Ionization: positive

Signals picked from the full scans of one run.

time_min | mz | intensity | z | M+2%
0.09 | 273.958 | 1.3e4 | - | -
0.23 | 184.004 | 4.8e3 | - | -
0.26 | 139.989 | 2.0e4 | - | -
0.26 | 98.962 | 5.1e3 | - | -
0.26 | 271.916 | 3.8e3 | - | -
0.27 | 295.123 | 2.3e4 | - | -
0.27 | 297.119 | 1.5e4 | - | -
0.27 | 301.115 | 4.8e3 | - | -
0.27 | 303.113 | 4.2e3 | - | -
0.27 | 305.152 | 1.5e4 | 1 | 34
0.27 | 259.143 | 1.1e4 | - | -
0.27 | 322.140 | 4.3e3 | - | -
0.28 | 265.146 | 9.7e3 | - | -
0.28 | 267.146 | 4.1e3 | - | -
0.29 | 129.139 | 2.9e4 | 1 | -
0.29 | 146.166 | 1.2e4 | 1 | -
0.29 | 235.150 | 3.6e3 | - | -
0.29 | 112.113 | 1.9e4 | 1 | -
0.29 | 215.225 | 1.0e4 | 1 | -
0.29 | 263.662 | 8.3e3 | - | -
0.29 | 176.110 | 4.0e3 | 3 | -
0.30 | 274.968 | 5.9e3 | - | -
0.30 | 301.040 | 2.8e4 | - | -
0.30 | 187.057 | 2.7e4 | 1 | -
0.30 | 257.979 | 2.2e4 | - | -
0.30 | 169.048 | 2.1e4 | 1 | -
0.30 | 168.566 | 8.7e3 | - | -
0.30 | 182.092 | 7.1e3 | 2 | -
0.30 | 126.998 | 7.1e3 | - | -
0.30 | 159.560 | 6.7e3 | - | -
0.30 | 206.620 | 6.5e3 | - | -
0.30 | 168.026 | 6.4e3 | - | -
0.30 | 145.008 | 5.8e3 | - | -
0.30 | 195.089 | 5.2e3 | - | -
0.30 | 186.037 | 4.4e3 | - | -
0.31 | 129.021 | 2.8e4 | - | -
0.31 | 239.969 | 2.6e4 | - | -
0.31 | 262.010 | 2.4e4 | - | -
0.31 | 198.941 | 2.2e4 | 1 | -
0.31 | 146.031 | 1.7e4 | - | -
0.31 | 95.060 | 1.7e4 | - | -
0.31 | 182.963 | 1.6e4 | - | -
0.31 | 200.975 | 1.4e4 | - | -
0.31 | 323.094 | 1.2e4 | - | -
0.31 | 124.041 | 1.1e4 | - | -
0.31 | 245.000 | 1.0e4 | - | -
0.31 | 178.122 | 9.7e3 | 2 | -
0.31 | 125.038 | 9.4e3 | - | -
0.31 | 216.953 | 9.2e3 | 1 | -
0.31 | 300.078 | 8.8e3 | - | -
0.31 | 398.218 | 8.3e3 | - | -
0.31 | 341.196 | 8.0e3 | - | -
0.31 | 195.996 | 7.1e3 | - | -
0.31 | 73.532 | 5.8e3 | - | -
0.31 | 161.093 | 5.4e3 | - | -
0.31 | 311.148 | 5.3e3 | - | -
0.31 | 186.635 | 5.1e3 | - | -
0.31 | 197.992 | 4.3e3 | - | -
0.31 | 216.634 | 4.1e3 | - | -
0.31 | 183.966 | 4.0e3 | - | -
0.31 | 201.974 | 3.7e3 | - | -
0.31 | 204.135 | 1.4e4 | - | -
0.31 | 109.076 | 1.3e4 | - | -
0.31 | 163.108 | 8.3e3 | - | -
0.31 | 126.103 | 7.2e3 | - | -
0.31 | 244.168 | 6.8e3 | - | -
0.31 | 372.264 | 5.6e3 | 1 | -
0.31 | 213.099 | 5.5e3 | - | -
0.32 | 84.081 | 1.7e4 | - | -
0.32 | 185.116 | 3.9e3 | - | -
0.32 | 236.073 | 2.9e4 | - | -
0.32 | 404.998 | 2.5e4 | - | -
0.32 | 169.096 | 1.4e4 | - | -
0.32 | 540.976 | 1.2e4 | - | -
0.32 | 321.036 | 1.2e4 | - | -
0.32 | 305.062 | 1.2e4 | - | -
0.32 | 420.974 | 8.6e3 | - | -
0.32 | 236.907 | 7.8e3 | - | -
0.32 | 408.926 | 5.9e3 | - | -
0.32 | 458.159 | 4.7e3 | - | -
0.32 | 660.974 | 4.0e3 | - | -
0.33 | 320.872 | 2.2e4 | - | -
0.33 | 479.006 | 1.9e4 | - | -
0.33 | 494.981 | 1.8e4 | - | -
0.33 | 440.872 | 1.6e4 | - | -
0.33 | 443.132 | 1.5e4 | - | -
0.33 | 427.154 | 1.4e4 | - | -
0.33 | 424.899 | 1.4e4 | - | -
0.33 | 531.021 | 1.3e4 | - | -
0.33 | 456.850 | 7.7e3 | - | -
0.33 | 698.946 | 6.8e3 | - | -
0.33 | 576.854 | 6.5e3 | - | -
0.33 | 178.060 | 6.4e3 | - | -
0.33 | 356.909 | 5.5e3 | - | -
0.33 | 189.160 | 5.1e3 | - | -
0.33 | 660.812 | 5.1e3 | - | -
0.33 | 492.888 | 5.0e3 | - | -
0.33 | 372.886 | 4.8e3 | - | -
0.33 | 592.826 | 4.4e3 | - | -
0.33 | 322.869 | 4.2e3 | - | -
